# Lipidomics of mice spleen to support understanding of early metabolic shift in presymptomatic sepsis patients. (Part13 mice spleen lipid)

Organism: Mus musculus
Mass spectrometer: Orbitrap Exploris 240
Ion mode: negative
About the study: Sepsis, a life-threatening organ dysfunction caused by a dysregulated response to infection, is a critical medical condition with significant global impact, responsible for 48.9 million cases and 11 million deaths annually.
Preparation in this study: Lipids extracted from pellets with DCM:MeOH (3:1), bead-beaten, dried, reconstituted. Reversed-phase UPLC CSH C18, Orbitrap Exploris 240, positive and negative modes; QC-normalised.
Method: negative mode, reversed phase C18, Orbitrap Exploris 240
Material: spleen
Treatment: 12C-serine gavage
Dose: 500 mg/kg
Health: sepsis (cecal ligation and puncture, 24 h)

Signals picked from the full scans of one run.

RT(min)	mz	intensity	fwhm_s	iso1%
8.61	201.802	9.6e4	49	-
8.64	722.513	2.0e5	9	-
8.65	303.939	1.3e5	39	-
8.65	881.570	1.1e5	11	33
8.68	880.566	2.0e5	9	-
8.69	942.538	1.2e5	11	-
8.71	748.528	5.3e5	10	44
8.71	744.139	1.5e5	13	-
8.73	947.181	1.5e5	11	88
8.74	242.943	3.2e5	84	-
8.75	743.139	2.1e5	13	-
8.77	745.138	1.2e5	12	-
8.78	709.551	2.2e5	9	38
8.80	778.560	3.8e5	10	43
8.81	816.576	3.2e5	10	50
8.81	261.892	2.4e5	54	-
8.81	365.884	9.4e4	72	-
8.83	766.538	3.6e5	9	43
8.83	229.921	2.9e5	53	-
8.83	209.834	1.8e5	52	-
8.83	263.889	1.7e5	52	-
8.83	221.889	1.3e5	42	-
8.84	764.523	4.7e5	12	47
8.84	913.581	2.9e5	9	59
8.85	906.584	3.7e5	11	57
8.85	968.554	2.1e5	11	59
8.85	1036.541	1.1e5	11	66
8.86	974.570	9.7e4	11	49
8.88	740.523	6.1e5	11	48
8.90	798.544	2.4e5	9	55
8.91	212.911	1.1e5	4	-
8.92	492.109	2.7e5	19	-
8.92	308.908	1.5e5	56	-
8.94	920.457	5.5e5	10	-
8.94	502.138	4.0e5	22	-
8.94	893.154	1.7e5	9	87
8.94	785.509	9.6e4	9	53
8.95	853.473	5.0e5	10	34
8.95	512.166	2.6e5	19	33
8.95	1050.416	1.5e5	11	63
8.95	782.470	1.2e5	9	47
8.95	874.462	1.1e5	9	71
8.95	1091.122	1.1e5	10	33
8.95	803.106	9.6e4	9	65
8.95	936.430	9.5e4	9	92
8.96	215.868	4.6e5	54	-
8.96	239.949	4.2e5	10	-
8.96	225.897	3.4e5	15	-
8.96	217.866	3.3e5	54	-
8.96	504.135	2.7e5	18	28
8.96	229.874	2.5e5	138	-
8.96	231.918	2.2e5	48	-
8.96	806.474	1.8e5	11	-
8.96	1013.088	1.4e5	8	95
8.96	241.946	1.4e5	12	-
8.96	837.497	1.2e5	7	50
8.96	909.444	1.2e5	5	-
8.96	313.968	1.2e5	57	-
8.96	522.195	1.1e5	37	-
8.96	227.894	1.1e5	12	-
8.96	913.439	1.1e5	9	-
8.96	318.937	1.0e5	39	-
8.97	421.226	2.4e5	10	22
8.97	867.435	1.9e5	9	-
8.97	981.427	1.4e5	9	-
8.98	1089.125	3.7e5	11	49
8.98	1446.033	3.2e5	7	86
8.98	820.479	2.4e5	10	48
8.98	982.428	2.4e5	9	47
8.98	491.359	2.3e5	12	37
8.98	988.444	2.2e5	9	47
8.98	807.486	1.8e5	9	-
8.98	868.442	1.7e5	9	55
8.98	864.613	1.7e5	9	49
8.98	842.457	1.6e5	11	42
8.98	1468.012	1.4e5	7	93
8.98	910.434	1.3e5	9	57
8.98	995.078	1.2e5	12	-
8.98	503.140	1.1e5	18	-
8.98	856.493	1.1e5	8	54
8.98	848.458	1.0e5	9	41
8.99	858.486	4.8e5	9	49
8.99	780.470	2.7e5	10	51
8.99	884.488	2.3e5	9	52
8.99	836.494	1.8e5	7	-
8.99	926.475	1.3e5	9	75
8.99	1118.403	9.3e4	9	45
9.00	921.461	2.9e5	9	30
9.01	922.578	1.3e5	12	62
9.02	970.203	2.1e5	6	75
9.02	843.584	1.9e5	9	38
9.02	946.578	1.1e5	9	50
9.03	996.082	1.2e5	13	95
9.03	1009.124	9.5e4	7	-
9.03	905.554	9.5e4	8	-
9.04	1021.199	3.1e5	9	91
9.04	943.184	3.0e5	8	70
9.04	1007.125	2.4e5	7	-
9.04	731.105	1.3e5	9	43
9.06	890.198	1.4e5	7	-
9.06	982.117	1.1e5	10	88
9.07	907.207	6.8e5	9	84
9.07	1006.124	2.4e5	7	-
9.07	667.141	1.5e5	9	-
9.07	891.194	1.4e5	7	54
9.07	889.196	1.3e5	8	-
9.08	249.978	4.3e5	55	-
9.08	1008.124	2.4e5	7	-
9.08	205.988	1.0e5	16	-
9.09	1025.159	5.1e5	12	89
9.09	790.539	2.0e5	11	67
9.09	461.116	1.6e5	9	40
9.09	203.082	1.1e5	10	-
9.10	752.523	5.8e5	10	52
9.10	766.539	4.1e5	12	-
9.10	313.078	2.0e5	26	-
9.10	1456.073	1.5e5	7	94
9.10	981.116	1.1e5	10	-
9.11	953.122	3.9e5	10	86
9.11	1044.492	2.5e5	14	-
9.11	817.519	2.4e5	15	28
9.11	892.540	2.1e5	12	-
9.11	1029.158	2.0e5	12	-
9.11	951.233	1.6e5	26	79
9.11	837.523	1.5e5	12	-
9.11	801.127	1.4e5	9	-
9.11	802.127	1.2e5	8	77
9.12	830.522	4.1e5	12	49
9.12	795.550	3.6e5	29	-
9.12	878.486	3.1e5	15	46
9.12	203.087	2.3e5	22	-
9.12	984.543	1.5e5	14	28
9.12	1071.168	1.3e5	10	101
9.12	925.502	1.0e5	13	-
9.13	915.538	2.7e5	12	26
9.13	993.485	1.0e5	10	85
9.14	1037.475	1.9e5	11	-
9.14	898.494	1.9e5	12	65
9.14	946.475	1.5e5	16	61
9.15	493.242	5.4e5	73	-
9.15	816.515	5.1e5	16	-
9.15	1038.477	2.6e5	11	48
9.15	1482.090	2.5e5	9	94
9.15	940.534	1.4e5	11	-
9.15	957.120	1.4e5	10	51
9.15	904.506	1.3e5	14	47
9.17	976.505	6.6e5	12	47
9.17	914.534	5.4e5	12	-
9.17	862.520	3.2e5	11	62
9.17	836.518	2.9e5	12	-
9.17	969.486	2.4e5	11	51
9.17	930.504	1.7e5	12	55
9.17	231.932	1.5e5	40	-
9.17	893.541	1.5e5	10	39
9.17	718.536	1.4e5	10	46
9.17	203.074	1.1e5	12	-
9.18	221.025	7.6e5	65	-
9.18	202.079	7.5e5	22	-
9.18	982.522	1.4e5	13	-
9.18	914.474	1.2e5	11	54
9.18	1099.445	9.5e4	11	-
9.19	983.536	1.9e5	10	-
9.19	1045.496	1.2e5	14	-
9.20	1106.464	1.7e5	14	44
9.20	239.903	1.5e5	44	-
9.21	966.479	1.2e5	13	78
9.21	860.542	1.1e5	10	-
9.22	760.528	1.0e5	10	54
9.23	814.596	5.5e5	12	53
9.23	880.604	2.9e5	22	57
9.26	256.955	8.0e5	135	-
9.26	271.921	1.6e5	72	-
9.27	494.245	1.6e5	72	-
9.30	228.960	1.3e5	138	-
9.31	252.997	1.6e5	76	-
9.36	299.002	4.4e5	130	-
9.38	346.018	2.4e5	70	-
9.39	271.007	1.1e5	45	-
9.42	204.974	1.8e5	74	-
9.43	935.536	4.7e5	13	33
9.43	1009.550	1.4e5	12	-
9.43	918.555	1.3e5	15	63
9.43	1063.489	1.2e5	15	-
9.44	724.528	5.9e5	23	46
9.44	940.549	4.1e5	15	55
9.44	796.547	2.6e5	16	44
9.44	1064.491	1.8e5	16	61
9.44	995.502	1.4e5	14	-
9.45	1002.520	4.9e5	15	53
9.45	1085.128	4.1e5	9	97
9.45	856.537	3.0e5	13	-
9.45	821.565	2.5e5	14	42
9.45	1070.508	1.9e5	16	-
9.45	888.536	1.8e5	14	-
9.45	863.536	1.4e5	14	-
9.45	956.523	1.3e5	16	-
9.45	992.492	1.2e5	16	-
9.45	801.613	1.0e5	10	52
9.45	254.957	9.4e4	72	-
9.46	924.507	1.5e5	14	-
